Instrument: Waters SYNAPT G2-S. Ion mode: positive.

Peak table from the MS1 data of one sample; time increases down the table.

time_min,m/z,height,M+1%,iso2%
0.16,275.887,2.2e2,-,-
0.19,158.955,1.8e2,-,-
0.19,199.176,1.5e2,-,-
0.21,136.916,1.6e2,-,-
0.21,182.981,1.2e2,-,-
0.25,137.957,3.0e2,-,-
0.25,357.848,1.9e2,-,-
0.25,179.912,1.8e2,-,-
0.28,140.063,1.2e2,-,-
0.30,191.939,3.2e2,-,-
0.30,174.933,1.1e2,-,-
0.32,174.143,1.4e2,-,-
0.32,188.927,1.1e2,-,-
0.32,217.104,1.0e2,-,-
0.32,118.080,7.5e1,-,-
0.34,317.052,1.5e2,-,-
0.34,199.144,1.1e2,-,-
0.34,101.958,9.3e1,-,-
0.37,301.075,3.4e2,-,-
0.37,154.962,1.5e2,-,-
0.37,96.931,1.0e2,-,-
0.39,219.931,1.3e2,-,-
0.41,95.967,3.0e2,-,-
0.41,272.877,2.2e2,-,-
0.41,247.889,1.9e2,-,-
0.43,151.916,4.1e2,-,-
0.43,250.953,2.3e2,-,-
0.43,309.936,1.8e2,-,-
0.43,293.108,9.3e1,-,-
0.47,150.909,2.0e2,-,-
0.47,177.942,1.6e2,-,-
0.47,414.276,9.2e1,-,-
0.49,383.263,1.4e2,-,-
0.49,88.007,1.4e2,-,-
0.51,258.885,2.9e2,-,-
0.51,284.238,1.7e2,-,-
0.53,190.931,4.2e2,-,-
0.53,184.883,1.5e2,-,-
0.53,219.894,1.3e2,-,-
0.53,170.091,1.3e2,-,-
